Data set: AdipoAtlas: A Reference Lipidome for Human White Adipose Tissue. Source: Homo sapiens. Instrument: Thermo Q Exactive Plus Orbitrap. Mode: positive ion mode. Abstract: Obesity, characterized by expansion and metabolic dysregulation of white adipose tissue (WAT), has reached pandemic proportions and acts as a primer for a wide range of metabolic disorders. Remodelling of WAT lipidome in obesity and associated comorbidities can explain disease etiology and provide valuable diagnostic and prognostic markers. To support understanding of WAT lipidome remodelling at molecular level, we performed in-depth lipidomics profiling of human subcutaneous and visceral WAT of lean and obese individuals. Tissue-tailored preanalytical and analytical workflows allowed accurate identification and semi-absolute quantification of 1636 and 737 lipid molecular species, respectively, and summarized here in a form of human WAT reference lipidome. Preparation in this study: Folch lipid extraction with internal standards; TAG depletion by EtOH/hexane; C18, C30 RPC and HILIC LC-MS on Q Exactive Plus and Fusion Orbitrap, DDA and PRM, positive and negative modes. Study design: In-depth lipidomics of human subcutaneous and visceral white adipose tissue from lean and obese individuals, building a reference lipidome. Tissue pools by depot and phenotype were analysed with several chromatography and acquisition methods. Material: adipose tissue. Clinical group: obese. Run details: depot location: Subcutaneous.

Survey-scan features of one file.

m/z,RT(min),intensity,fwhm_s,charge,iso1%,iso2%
144.982,10.40,1.0e7,8,-,-,-
149.023,10.42,2.4e6,6,-,-,-
118.087,10.44,2.5e6,6,-,-,-
149.024,10.46,2.3e6,4,-,-,-
103.956,10.47,2.4e6,6,-,-,-
141.001,10.50,7.9e6,11,-,-,-
144.982,10.51,1.1e7,3,-,-,-
118.087,10.53,2.6e6,11,-,-,-
144.982,10.53,9.8e6,5,-,-,-
214.085,10.54,2.2e6,11,-,-,-
159.011,10.54,2.1e6,56,-,-,-
149.023,10.55,2.4e6,6,-,-,-
100.076,10.56,4.7e6,20,-,-,-
146.980,10.57,4.5e6,12,-,-,-
212.074,10.59,2.1e6,51,-,-,-
158.027,10.62,2.6e7,13,-,-,-
214.085,10.67,2.3e6,13,-,-,-
158.027,10.69,2.6e7,5,1,7,-
149.024,10.69,2.5e6,7,-,-,-
475.319,10.69,2.4e6,15,1,34,5
226.952,10.70,3.1e6,15,-,-,-
473.321,10.71,5.1e6,15,-,-,-
144.982,10.72,8.7e6,3,-,-,-
118.087,10.72,2.4e6,3,-,-,-
214.085,10.72,2.0e6,10,-,-,-
159.011,10.72,2.1e6,43,-,-,-
141.001,10.75,7.9e6,8,-,-,-
198.185,10.76,1.7e7,14,-,-,-
118.087,10.76,2.4e6,7,-,-,-
158.027,10.78,2.5e7,8,-,-,-
103.956,10.78,2.0e6,5,-,-,-
619.528,10.80,2.0e6,15,1,39,10
100.076,10.82,4.5e6,4,-,-,-
146.981,10.82,3.7e6,6,-,-,-
214.095,10.82,2.4e6,44,-,-,-
100.076,10.86,4.9e6,5,-,-,-
103.132,10.89,1.1e7,4,-,-,-
214.084,10.89,2.2e6,11,-,-,-
144.982,10.90,8.4e6,5,-,-,-
149.023,10.90,2.4e6,6,-,-,-
158.027,10.91,2.5e7,9,1,7,-
118.087,10.93,2.6e6,7,-,-,-
214.084,10.93,2.5e6,15,-,-,-
750.407,11.01,6.5e6,22,1,48,-
118.087,11.01,2.5e6,6,-,-,-
100.076,11.04,4.5e6,15,-,-,-
226.952,11.04,2.9e6,16,1,6,-
149.023,11.05,2.3e6,3,-,-,-
647.459,11.07,3.5e7,11,1,47,11
158.027,11.07,2.5e7,6,-,-,-
103.132,11.07,1.1e7,2,-,-,-
103.132,11.10,1.2e7,5,-,-,-
118.087,11.10,2.5e6,5,-,-,-
149.023,11.10,2.3e6,3,-,-,-
752.404,11.10,2.8e6,20,1,52,14
214.095,11.10,2.7e6,15,1,11,-
158.027,11.13,2.6e7,5,-,-,-
141.001,11.13,7.7e6,3,-,-,-
212.074,11.14,2.1e6,17,-,-,-
149.023,11.16,2.3e6,3,-,-,-
118.087,11.18,2.5e6,8,-,-,-
214.085,11.19,2.2e6,10,-,-,-
118.065,11.21,2.0e6,6,-,-,-
141.001,11.23,7.4e6,3,-,-,-
214.084,11.23,2.3e6,11,-,-,-
144.982,11.24,4.9e6,2,-,-,-
149.023,11.24,2.3e6,5,-,-,-
158.027,11.30,2.5e7,11,1,8,-
100.076,11.30,4.6e6,6,-,-,-
146.980,11.31,3.6e6,6,-,-,-
214.095,11.31,2.2e6,20,-,-,-
103.132,11.34,1.2e7,12,-,-,-
149.023,11.34,2.3e6,8,-,-,-
141.001,11.35,8.2e6,8,-,-,-
103.956,11.36,2.1e6,3,-,-,-
118.087,11.36,2.8e6,10,-,-,-
141.001,11.42,7.8e6,5,-,-,-
103.956,11.42,2.6e6,5,-,-,-
144.982,11.47,9.6e6,13,-,-,-
141.001,11.49,8.1e6,5,-,-,-
214.085,11.49,2.2e6,18,-,-,-
146.980,11.49,4.3e6,9,-,-,-
118.087,11.49,2.6e6,7,-,-,-
149.023,11.51,2.4e6,5,-,-,-
103.956,11.52,2.4e6,5,-,-,-
144.982,11.54,1.0e7,9,-,-,-
149.023,11.55,2.4e6,10,-,-,-
212.074,11.55,2.0e6,14,-,-,-
100.076,11.56,4.3e6,3,-,-,-
214.095,11.56,2.1e6,6,-,-,-
118.087,11.57,2.5e6,6,-,-,-
214.095,11.62,2.2e6,11,-,-,-
103.956,11.62,2.4e6,10,-,-,-
159.011,11.62,2.1e6,36,-,-,-
146.980,11.63,4.9e6,8,-,-,-
100.076,11.63,4.5e6,3,-,-,-
103.132,11.64,1.1e7,4,-,-,-
214.085,11.64,2.4e6,20,-,-,-
118.087,11.68,2.5e6,7,-,-,-
100.076,11.70,4.1e6,4,-,-,-
214.085,11.71,2.2e6,18,-,-,-
158.027,11.73,2.6e7,5,-,-,-
141.001,11.73,8.1e6,13,-,-,-
103.132,11.77,1.2e7,4,-,-,-
100.076,11.77,4.5e6,5,-,-,-
149.023,11.78,2.4e6,6,-,-,-
158.027,11.79,2.6e7,4,-,-,-
141.001,11.79,8.2e6,5,-,-,-
103.956,11.79,2.4e6,7,-,-,-
226.952,11.81,3.2e6,53,-,-,-
214.095,11.81,2.5e6,26,-,-,-
149.023,11.81,2.3e6,2,-,-,-
146.980,11.82,4.9e6,7,-,-,-
214.085,11.82,2.0e6,14,-,-,-
141.001,11.83,7.9e6,3,-,-,-
118.087,11.83,2.6e6,7,-,-,-
159.030,11.83,1.9e6,3,-,-,-
144.982,11.88,1.0e7,22,-,-,-
141.000,11.88,7.9e6,8,-,-,-
103.956,11.88,2.6e6,5,1,3,-
236.072,11.89,3.0e6,460,-,-,-
100.076,11.94,4.4e6,6,-,-,-
149.023,11.94,2.5e6,9,-,-,-
118.087,11.98,2.5e6,8,-,-,-
214.085,11.98,2.4e6,15,-,-,-
100.076,12.00,4.8e6,10,-,-,-
158.027,12.06,2.6e7,7,-,-,-
118.087,12.06,2.5e6,11,-,-,-
103.956,12.06,2.4e6,4,-,-,-
149.024,12.06,2.3e6,5,-,-,-
103.956,12.11,2.6e6,4,-,-,-
146.980,12.12,5.0e6,26,-,-,-
214.085,12.13,2.5e6,19,-,-,-
141.001,12.14,8.2e6,4,-,-,-
100.076,12.15,4.6e6,6,-,-,-
214.095,12.16,2.3e6,16,-,-,-
103.956,12.20,2.7e6,5,-,-,-
158.027,12.21,2.7e7,7,-,-,-
141.001,12.21,8.1e6,6,-,-,-
144.982,12.22,1.1e7,8,-,-,-
103.132,12.23,1.2e7,3,-,-,-
149.023,12.25,2.4e6,5,-,-,-
118.087,12.28,2.7e6,10,-,-,-
149.023,12.28,2.5e6,5,-,-,-
103.132,12.31,1.2e7,5,-,-,-
214.084,12.32,2.0e6,5,-,-,-
199.189,12.36,2.4e6,42,-,-,-
149.023,12.37,2.5e6,5,-,-,-
214.084,12.37,2.0e6,10,-,-,-
158.027,12.38,2.7e7,4,-,-,-
146.980,12.41,4.6e6,10,-,-,-
214.095,12.42,2.1e6,11,1,11,10
100.076,12.43,4.7e6,10,-,-,-
118.087,12.44,2.3e6,4,-,-,-
141.000,12.46,8.7e6,13,-,-,-
226.952,12.46,3.2e6,34,-,-,-
103.956,12.46,2.4e6,9,1,5,-
212.074,12.46,2.1e6,81,-,-,-
159.011,12.48,2.2e6,35,-,-,-
149.023,12.48,2.2e6,3,-,-,-
149.023,12.52,2.7e6,8,-,-,-
144.982,12.53,1.0e7,3,-,-,-
158.027,12.54,2.7e7,3,-,-,-
146.980,12.54,4.9e6,4,-,-,-
103.956,12.54,2.9e6,6,-,-,-
118.087,12.56,2.6e6,20,-,-,-
226.952,12.57,3.3e6,37,-,-,-
214.095,12.58,2.1e6,8,-,-,-
141.000,12.63,8.8e6,5,-,-,-
103.956,12.64,2.7e6,8,-,-,-
214.095,12.64,2.5e6,10,-,-,-
146.980,12.64,4.8e6,6,-,-,-
214.085,12.65,2.2e6,9,-,-,-
149.023,12.69,2.6e6,10,-,-,-
214.084,12.69,2.4e6,12,-,-,-
141.000,12.70,8.0e6,2,-,-,-
146.980,12.70,4.7e6,3,-,-,-
103.132,12.73,1.1e7,3,-,-,-
144.982,12.74,1.0e7,7,-,-,-
141.000,12.74,8.1e6,2,-,-,-
103.132,12.77,1.1e7,2,-,-,-
144.982,12.78,1.0e7,6,-,-,-
146.980,12.78,4.6e6,3,-,-,-
100.076,12.82,4.3e6,6,-,-,-
118.087,12.82,2.4e6,8,-,-,-
146.980,12.83,4.4e6,2,-,-,-
214.084,12.83,2.3e6,7,-,-,-
214.095,12.84,2.0e6,13,-,-,-
146.980,12.86,4.8e6,12,-,-,-
705.543,12.90,2.1e6,15,1,48,-
100.076,12.91,4.4e6,3,-,-,-
118.087,12.91,2.5e6,3,-,-,-
689.569,12.91,2.3e6,16,1,55,11
158.027,12.93,2.6e7,11,-,-,-
141.001,12.93,8.3e6,10,-,-,-
214.095,12.93,2.4e6,8,1,10,-
684.614,12.93,2.2e6,16,-,-,-
149.023,12.94,2.4e6,5,-,-,-
103.956,12.97,2.6e6,7,-,-,-
214.085,12.98,2.6e6,13,-,-,-
103.132,13.00,1.1e7,3,-,-,-
100.076,13.00,4.6e6,4,-,-,-
118.087,13.00,2.3e6,2,-,-,-
149.023,13.02,2.5e6,9,-,-,-
141.000,13.06,8.3e6,3,-,-,-
214.085,13.06,2.3e6,11,-,-,-
198.185,13.07,1.7e7,213,1,14,1
118.087,13.07,2.6e6,16,-,-,-
144.982,13.08,1.1e7,3,-,-,-
146.980,13.08,4.7e6,3,-,-,-
214.095,13.10,2.2e6,8,-,-,-
100.076,13.11,4.5e6,7,-,-,-
710.629,13.11,2.7e6,20,1,46,13
141.000,13.12,8.2e6,8,-,-,-
715.585,13.14,3.0e6,20,1,54,-
731.559,13.14,2.5e6,21,-,-,-
144.982,13.16,1.1e7,12,-,-,-
103.956,13.16,2.7e6,6,-,-,-
149.023,13.20,2.5e6,7,-,-,-
214.085,13.21,2.4e6,9,-,-,-
141.000,13.21,8.2e6,3,-,-,-
158.027,13.25,2.6e7,12,-,-,-
103.956,13.25,2.9e6,5,-,-,-
214.084,13.25,2.1e6,6,-,-,-
146.980,13.26,4.9e6,16,-,-,-
214.095,13.26,2.0e6,12,-,-,-
226.952,13.27,3.1e6,17,-,-,-
118.087,13.31,2.5e6,9,-,-,-
103.956,13.34,2.5e6,6,-,-,-
214.085,13.34,2.2e6,8,-,-,-
103.132,13.38,1.1e7,3,-,-,-
146.980,13.39,4.8e6,3,-,-,-
214.095,13.39,2.2e6,7,1,9,-
149.023,13.40,2.6e6,18,-,-,-
141.000,13.45,8.5e6,3,-,-,-
103.956,13.45,2.2e6,2,-,-,-
158.027,13.46,2.7e7,5,-,-,-
146.980,13.46,4.7e6,3,-,-,-
226.952,13.46,2.9e6,7,-,-,-
741.600,13.47,5.0e6,25,1,46,12
736.645,13.47,4.2e6,27,-,-,-
118.087,13.47,2.6e6,23,-,-,-
100.076,13.47,4.8e6,5,-,-,-
757.574,13.47,3.8e6,25,1,51,12
103.132,13.48,1.1e7,3,-,-,-
214.084,13.48,2.3e6,10,-,-,-
103.956,13.50,2.5e6,5,-,-,-
146.980,13.51,4.8e6,3,-,-,-
158.027,13.54,2.7e7,4,-,-,-
141.000,13.54,8.3e6,7,1,9,-
146.980,13.56,4.9e6,25,-,-,-
214.085,13.58,2.2e6,20,-,-,-
100.076,13.60,4.7e6,4,-,-,-
141.000,13.61,8.1e6,4,-,-,-
226.952,13.61,2.9e6,2,-,-,-
100.076,13.66,4.7e6,3,-,-,-
226.952,13.66,3.0e6,5,-,-,-
216.096,13.69,2.1e6,1284,-,-,-
214.084,13.72,2.3e6,10,-,-,-
158.027,13.72,2.5e7,4,-,-,-
103.132,13.76,1.2e7,8,-,-,-
141.000,13.78,8.2e6,6,-,-,-
214.095,13.79,2.2e6,23,1,9,-
158.027,13.81,2.7e7,8,-,-,-
226.952,13.81,3.3e6,68,-,-,-
103.956,13.83,2.6e6,8,1,4,-
144.982,13.84,1.1e7,15,-,-,-
103.132,13.85,1.1e7,4,-,-,-
149.023,13.85,2.7e6,14,-,-,-
118.087,13.85,2.4e6,2,-,-,-
214.085,13.85,2.3e6,11,-,-,-
214.095,13.88,2.2e6,11,-,-,-
118.087,13.89,2.4e6,12,-,-,-
158.027,13.92,2.6e7,7,-,-,-
141.000,13.94,8.1e6,4,-,-,-
100.076,13.95,4.7e6,17,-,-,-
144.982,13.96,1.0e7,2,-,-,-
146.980,13.96,4.9e6,7,-,-,-
149.023,13.96,2.6e6,5,-,-,-
214.085,13.98,2.5e6,15,-,-,-
100.076,13.99,3.8e6,3,-,-,-
103.956,14.00,2.7e6,12,-,-,-
149.023,14.01,2.6e6,3,-,-,-
158.027,14.02,2.7e7,8,-,-,-
231.116,14.03,1.1e7,1203,-,-,-
212.074,14.04,2.2e6,97,-,-,-
214.095,14.09,2.1e6,5,-,-,-
103.956,14.11,2.5e6,4,-,-,-
214.095,14.13,2.1e6,6,1,11,-
100.076,14.14,4.8e6,6,-,-,-
103.132,14.17,1.2e7,13,-,-,-
158.027,14.17,2.7e7,5,-,-,-
141.001,14.17,8.5e6,11,-,-,-
214.085,14.17,2.5e6,19,-,-,-
118.087,14.19,2.5e6,9,-,-,-
783.590,14.20,2.1e6,42,-,-,-
767.616,14.22,2.3e6,43,-,-,-
762.661,14.22,2.1e6,41,-,-,-
100.076,14.23,4.4e6,5,-,-,-
118.087,14.23,2.4e6,2,-,-,-
158.027,14.24,2.7e7,2,-,-,-
144.982,14.24,1.1e7,9,-,-,-
103.956,14.24,2.6e6,8,-,-,-
214.095,14.24,1.9e6,13,-,-,-
146.980,14.27,4.8e6,14,-,-,-
118.087,14.27,2.4e6,17,-,-,-
158.027,14.30,2.6e7,3,-,-,-
158.027,14.32,2.7e7,7,-,-,-
141.000,14.32,8.2e6,8,-,-,-
214.084,14.32,2.5e6,11,-,-,-
788.676,14.33,2.1e6,19,1,58,19
146.980,14.34,4.6e6,5,-,-,-
149.023,14.34,2.7e6,7,-,-,-
144.982,14.35,1.1e7,4,-,-,-
100.076,14.36,4.6e6,6,-,-,-
149.023,14.36,2.4e6,4,-,-,-
809.606,14.36,2.4e6,21,1,50,12
793.632,14.37,2.3e6,20,-,-,-
159.011,14.39,2.1e6,50,-,-,-
100.076,14.42,4.6e6,4,-,-,-
144.982,14.43,1.1e7,22,-,-,-
103.956,14.43,2.6e6,5,-,-,-
146.980,14.45,4.8e6,11,-,-,-
214.095,14.45,2.6e6,14,1,10,-
149.023,14.48,2.6e6,6,-,-,-
214.084,14.51,2.3e6,10,-,-,-
100.076,14.53,4.6e6,7,-,-,-
149.023,14.53,2.5e6,5,-,-,-
141.001,14.54,8.2e6,19,-,-,-
158.027,14.55,2.6e7,8,-,-,-
118.087,14.55,2.1e6,2,-,-,-
214.084,14.56,2.1e6,8,-,-,-
212.074,14.62,2.0e6,5,-,-,-
100.076,14.62,4.5e6,6,-,-,-
149.023,14.62,2.3e6,2,-,-,-
149.023,14.66,2.6e6,3,-,-,-
198.185,14.67,1.7e7,294,-,-,-
146.980,14.67,4.9e6,14,-,-,-
103.956,14.67,2.7e6,10,-,-,-
158.027,14.68,2.6e7,8,1,7,5
149.023,14.68,2.4e6,5,-,-,-
100.076,14.69,4.2e6,2,-,-,-
159.011,14.70,2.2e6,42,-,-,-
118.087,14.71,2.4e6,10,-,-,-
835.621,14.73,2.4e6,17,1,70,19
819.647,14.74,2.5e6,17,1,58,19
214.085,14.74,2.1e6,14,-,-,-
814.692,14.75,2.2e6,20,1,56,19
214.095,14.76,2.2e6,17,-,-,-
100.076,14.78,4.9e6,6,-,-,-
103.956,14.78,2.5e6,4,-,-,-
118.087,14.78,2.3e6,4,-,-,-
158.027,14.80,2.6e7,7,-,-,-
149.023,14.80,2.6e6,2,-,-,-
141.000,14.81,8.1e6,10,-,-,-
100.076,14.83,4.7e6,3,-,-,-
149.023,14.83,2.6e6,5,-,-,-
118.087,14.83,2.4e6,5,-,-,-
212.074,14.83,2.0e6,10,-,-,-
214.085,14.87,2.9e6,18,-,-,-
144.982,14.87,1.0e7,5,-,-,-
226.952,14.88,3.2e6,36,-,-,-
100.076,14.89,4.4e6,5,-,-,-
118.087,14.89,2.4e6,3,-,-,-
103.956,14.91,2.6e6,6,-,-,-
733.574,14.93,3.8e6,15,1,50,11
149.023,14.93,2.5e6,3,-,-,-
717.600,14.94,5.5e6,16,1,46,14
100.076,14.95,4.5e6,4,-,-,-
118.087,14.95,2.4e6,3,-,-,-
212.074,14.95,2.2e6,22,-,-,-
713.648,14.96,3.6e6,15,1,28,5
141.001,15.00,8.0e6,4,-,-,-
146.980,15.00,4.8e6,13,-,-,-
158.027,15.00,2.7e7,8,-,-,-
712.645,15.00,7.5e6,16,-,-,-
118.087,15.01,2.4e6,8,-,-,-
100.076,15.02,4.8e6,6,-,-,-
149.023,15.03,2.6e6,10,-,-,-
103.132,15.04,1.1e7,3,-,-,-
214.084,15.06,2.3e6,12,-,-,-
743.616,15.08,1.0e7,21,1,52,-
760.593,15.08,3.6e6,21,-,-,-
103.956,15.08,2.7e6,17,-,-,-
738.661,15.09,1.5e7,20,1,50,13
141.000,15.09,8.2e6,4,-,-,-
759.590,15.13,7.1e6,21,-,-,-
100.076,15.14,4.7e6,5,-,-,-
100.076,15.19,4.4e6,2,-,-,-
118.087,15.19,2.2e6,5,-,-,-
158.027,15.19,2.6e7,12,-,-,-
214.095,15.20,2.2e6,26,1,10,-
144.982,15.21,1.0e7,22,-,-,-
214.085,15.22,2.1e6,5,-,-,-
146.980,15.23,4.8e6,9,-,-,-
100.076,15.23,4.3e6,2,-,-,-
158.027,15.24,2.7e7,6,1,7,4
103.132,15.25,1.1e7,16,-,-,-
103.956,15.26,2.3e6,2,-,-,-
141.000,15.27,8.2e6,9,-,-,-
